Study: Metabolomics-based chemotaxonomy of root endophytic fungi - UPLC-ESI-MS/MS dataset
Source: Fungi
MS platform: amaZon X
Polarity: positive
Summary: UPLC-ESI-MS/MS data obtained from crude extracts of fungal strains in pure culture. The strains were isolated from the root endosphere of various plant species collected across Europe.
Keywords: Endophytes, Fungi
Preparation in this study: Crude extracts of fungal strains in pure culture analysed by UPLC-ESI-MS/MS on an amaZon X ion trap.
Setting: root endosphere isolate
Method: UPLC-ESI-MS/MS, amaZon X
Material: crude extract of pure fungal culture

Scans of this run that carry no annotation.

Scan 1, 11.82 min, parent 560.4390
strong (>30%): 383.2073 411.1854 409.1435 263.1948 337.2167
medium (5-30%): 384.1776 245.2054 383.7262 414.2287 410.1859

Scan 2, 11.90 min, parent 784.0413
strong (>30%): 669.3116 581.3644 395.2484 597.3496 765.4863 670.3699 582.3325 599.3220
medium (5-30%): 411.2411 483.2498

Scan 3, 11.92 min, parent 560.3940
strong (>30%): 332.1146 541.1506 543.3050 373.1218
medium (5-30%): 542.2925 187.1246 544.4530 383.2010 330.0967 540.3097

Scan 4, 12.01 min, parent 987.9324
strong (>30%): 573.2402 759.3982 927.5144
medium (5-30%): 574.2433 413.2165 928.5402 760.4069 883.5169 827.4019 767.4135

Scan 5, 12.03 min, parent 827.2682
strong (>30%): 711.4161 623.3475 765.4760 712.3522 597.3523 437.2537
medium (5-30%): 624.3688 395.2670 411.2312 483.2714

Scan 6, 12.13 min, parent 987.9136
strong (>30%): 573.2458 759.3898 927.5314
medium (5-30%): 574.2299 928.5071 413.1525 760.3362 827.4271 883.5763 369.2394

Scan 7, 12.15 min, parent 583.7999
strong (>30%): 502.2112 503.1827 503.6883 502.7046
medium (5-30%): 501.2471 501.7815 410.1722 409.1976 317.1453 504.1891

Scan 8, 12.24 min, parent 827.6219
strong (>30%): 623.3536 767.4962 599.3791 413.2673 437.2725 768.4678 395.2173
medium (5-30%): 600.3522 624.3285 563.3411

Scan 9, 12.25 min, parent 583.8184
strong (>30%): 502.1684 503.2075 502.6864 371.1569 564.4042 503.6910 229.0751 368.4232 567.4506
medium (5-30%): 337.2015

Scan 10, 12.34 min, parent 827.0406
strong (>30%): 711.3347 623.3738 712.3675 437.2458 807.4424 765.4532
medium (5-30%): 767.4678 766.4875 395.2497 411.1996

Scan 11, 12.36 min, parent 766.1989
strong (>30%): 651.3106 597.3268 563.3108 411.2605 483.2745 598.3083 395.2542
medium (5-30%): 652.3051 564.3476 599.3055

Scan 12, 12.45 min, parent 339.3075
strong (>30%): 265.2510 247.2325 135.1680 121.1164 149.1233 109.1483
medium (5-30%): 163.1561 224.9872 266.2162 111.1060

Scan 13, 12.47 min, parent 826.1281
strong (>30%): 623.3313 711.3836 437.2646 765.5137 712.3520 807.4462 597.3792 624.3814 767.4894
medium (5-30%): 733.2589

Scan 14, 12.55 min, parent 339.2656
strong (>30%): 238.9973 225.0086 321.2146 170.9835 265.2151 184.9750 226.9816 212.9475 253.0153 211.0316

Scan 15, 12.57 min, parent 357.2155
strong (>30%): 339.3060 265.1330 247.2242 337.2492
medium (5-30%): 340.2862 283.1852 118.1012 265.2760 338.3103 280.2718

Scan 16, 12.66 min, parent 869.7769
strong (>30%): 809.5255 641.3357 665.3480 810.4737 753.3408 479.2692
medium (5-30%): 807.4681 413.2603 419.2488 605.3568

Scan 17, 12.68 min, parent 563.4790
strong (>30%): 385.1582 413.2438 385.6949 386.2243
medium (5-30%): 415.1615 339.3063 265.2791 357.2659 340.4130 414.1247

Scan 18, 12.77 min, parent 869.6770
strong (>30%): 809.5272 753.3774 665.3841 641.3600 807.4781 810.5001 437.2277 639.3477 754.3766 808.5042

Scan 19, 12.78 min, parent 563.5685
strong (>30%): 195.0247 546.4631 544.3032 545.4044 315.2019
medium (5-30%): 481.2679 331.2483 533.4019 481.7325 445.3471

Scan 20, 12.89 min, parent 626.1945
strong (>30%): 545.1685 544.1893 544.7084 229.1003 524.2206 485.2650 609.1616 545.7017
medium (5-30%): 607.2010 480.3496

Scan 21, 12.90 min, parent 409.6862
strong (>30%): 381.2328 391.2553 284.1780 267.1732 283.1681 285.1297
medium (5-30%): 392.2588 365.3004 307.1982 382.2293

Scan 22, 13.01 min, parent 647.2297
strong (>30%): 229.1268 633.1904 544.7512 611.3895 187.0254 544.2076 587.1697 443.1167 594.1449
medium (5-30%): 545.1752

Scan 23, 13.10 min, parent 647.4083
strong (>30%): 633.1913 229.1424 545.1421 611.4072 595.2238 544.2263 187.1084 634.2395 457.2118
medium (5-30%): 635.2435

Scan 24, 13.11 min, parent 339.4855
strong (>30%): 321.2966 303.3207
medium (5-30%): 322.3069 149.1614 191.1958 283.1929 269.1309 223.1579 253.1801 227.1176

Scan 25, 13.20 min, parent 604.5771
strong (>30%): 523.1985 573.4964 589.1684 229.1124 591.1818
medium (5-30%): 552.2163 574.4849 523.7092 590.1660 553.1830

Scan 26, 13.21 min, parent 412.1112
strong (>30%): 228.0298 395.2719 215.0225 393.3077 397.2784
medium (5-30%): 191.0894 283.1293 369.2688 284.1176 190.0788

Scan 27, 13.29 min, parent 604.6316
strong (>30%): 573.4842
medium (5-30%): 574.5249 339.2960 341.3115 229.1167 523.1994 543.2058 589.1805 585.3055 544.1757

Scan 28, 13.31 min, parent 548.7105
strong (>30%): 294.2983 292.2477
medium (5-30%): 530.4910 295.3286 298.2233 309.2356 293.2731 300.2610 531.5332
weak (<5%): 532.3784

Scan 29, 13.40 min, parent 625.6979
strong (>30%): 229.1248 187.0766 573.2159 589.1924 573.7230 574.2341 523.2162 591.1680
medium (5-30%): 511.1398 523.6937

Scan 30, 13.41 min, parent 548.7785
strong (>30%): 294.2906 298.2175 292.2339 295.2895
medium (5-30%): 300.2992 529.2842 531.3110 309.1772 530.3618 293.2646

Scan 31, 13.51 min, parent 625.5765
strong (>30%): 573.2418 523.1684 589.2338 229.0348
medium (5-30%): 591.1995 523.8026 574.1921 187.0612 573.6797 590.1802

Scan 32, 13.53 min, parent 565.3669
strong (>30%): 317.1974 340.2947 195.0608 316.3246 333.2560 181.0210
medium (5-30%): 447.2065 461.3389 433.2646 238.8479

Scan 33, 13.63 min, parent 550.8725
strong (>30%): 294.2744
medium (5-30%): 300.2466 295.2342 532.5675 282.2618
weak (<5%): 301.3008 533.5337 296.2218 514.4100

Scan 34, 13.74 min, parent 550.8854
strong (>30%): 294.2846
medium (5-30%): 296.3137 295.2981 300.2468 532.4900 282.2827 507.3820 298.1946
weak (<5%): 301.2405 297.3511

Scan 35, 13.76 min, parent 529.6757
strong (>30%): 492.5107 485.2635 441.3680 302.2961 308.1155 442.3041 510.2405 249.0792 499.4298 483.2243

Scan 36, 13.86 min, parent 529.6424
strong (>30%): 271.2850 270.2470 272.2742
medium (5-30%): 302.2523 301.2870 283.3556 511.3288 379.2603 483.2324 510.4454

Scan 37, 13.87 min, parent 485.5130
strong (>30%): 424.3055 313.2935 441.2278 295.2709 466.3331 467.1768 468.3814 462.4199 256.1803 439.2594

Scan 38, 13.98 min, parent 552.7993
strong (>30%): 296.2729
medium (5-30%): 300.2630 297.2487 534.4940 282.2698
weak (<5%): 301.2377

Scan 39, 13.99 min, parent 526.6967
strong (>30%): 270.2547
medium (5-30%): 271.3154 300.2020 508.4542 282.2167
weak (<5%): 301.2484 509.4254 282.3444 272.1749

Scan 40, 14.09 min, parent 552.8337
strong (>30%): 296.2763
medium (5-30%): 300.2445 297.2652 477.3399 282.2832 534.4788
weak (<5%): 478.2967 535.5836 515.2091 337.2171

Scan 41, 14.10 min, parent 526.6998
strong (>30%): 270.2953
medium (5-30%): 300.2910 271.2781 282.2523 508.5172 301.3342
weak (<5%): 509.2598 509.5930 272.2741 283.2248

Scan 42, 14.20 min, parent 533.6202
strong (>30%): 431.2868 372.2313 195.0769
medium (5-30%): 391.2157 415.2611 251.0841 432.1890 373.2884 371.2841 339.3232

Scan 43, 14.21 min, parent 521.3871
strong (>30%): 333.2403 151.0492 461.3080 317.2242 460.9871 374.2325 503.3638 462.1532 504.3264 475.1889

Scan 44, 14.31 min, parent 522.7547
strong (>30%): 298.3530 270.3176
medium (5-30%): 299.3293 271.3208
weak (<5%): 296.3224 506.0860 333.2668 334.1998

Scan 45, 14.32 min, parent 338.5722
strong (>30%): 303.3117 321.2959
medium (5-30%): 304.2763 322.2545 240.1691 109.1289 135.1354 149.1323 233.2696 163.1913

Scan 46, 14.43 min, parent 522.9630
strong (>30%): 298.3567 270.3133 151.0331
medium (5-30%): 419.3108 271.3282 239.0811 315.2582 417.3074 504.4159 255.1781

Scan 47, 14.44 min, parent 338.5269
strong (>30%): 321.3226 303.3098
medium (5-30%): 135.0630 149.0977 282.2689 240.2912 121.0988 163.1579 268.3276 304.2777

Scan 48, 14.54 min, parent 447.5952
strong (>30%): 200.0431
medium (5-30%): 201.0418 172.0743
weak (<5%): 202.0126 130.0391

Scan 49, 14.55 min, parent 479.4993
strong (>30%): 215.0158
medium (5-30%): 184.0662 197.0792 187.0094 216.0691 280.2773 448.2703
weak (<5%): 447.1710 156.1059 200.0324

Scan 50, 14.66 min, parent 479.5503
strong (>30%): 197.1218 215.0184
medium (5-30%): 314.2538 184.0995 300.2347 447.3040 217.1979 422.1201 475.2097 328.2144

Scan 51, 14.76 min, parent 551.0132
strong (>30%): 535.3896 298.3538
medium (5-30%): 283.1425 491.2967 296.2527 505.4146 293.1105
weak (<5%): 341.1762 337.2502 300.2701

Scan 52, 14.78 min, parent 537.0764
strong (>30%): 255.1316
medium (5-30%): 433.3327 491.3907 197.0991 374.2731 256.1749 213.0544
weak (<5%): 492.3514 434.2652 490.1538

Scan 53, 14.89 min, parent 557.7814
strong (>30%): 539.3873 431.2003 538.3881 540.2874 521.3107 308.2314 372.2770 471.2666 512.3098 369.1639

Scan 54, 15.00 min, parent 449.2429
strong (>30%): 200.0210
medium (5-30%): 201.1199 172.0938 431.2521 429.2571 447.3248 405.2854 432.4004 403.2874
weak (<5%): 130.0635

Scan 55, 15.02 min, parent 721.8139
strong (>30%): 427.1993 471.1539 577.3005
medium (5-30%): 428.2102 409.1565 283.1085 472.1568 578.3169 327.1337
weak (<5%): 651.3917

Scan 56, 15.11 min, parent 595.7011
strong (>30%): 313.1656 255.1288
medium (5-30%): 271.1311 314.1671
weak (<5%): 256.1617 213.0530 315.2143

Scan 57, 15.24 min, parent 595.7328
strong (>30%): 313.1722
medium (5-30%): 255.1082 314.1522 271.0997
weak (<5%): 256.1416 213.0741 272.1081 315.2075

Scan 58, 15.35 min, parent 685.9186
strong (>30%): 515.3101 405.1429
medium (5-30%): 528.4910 516.3034 680.3657 538.4595 553.7096 603.5255 653.2720 626.4280

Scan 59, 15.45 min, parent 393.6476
strong (>30%): 268.1389 269.1611
medium (5-30%): 335.2594 267.1541 199.1096 251.1386 211.1246 309.1693 336.2599
weak (<5%): 235.1422

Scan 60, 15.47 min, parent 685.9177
strong (>30%): 515.2834 405.1566 629.4423 515.4906 555.3033 615.4062 569.2819
medium (5-30%): 640.3231 605.8968 607.4904
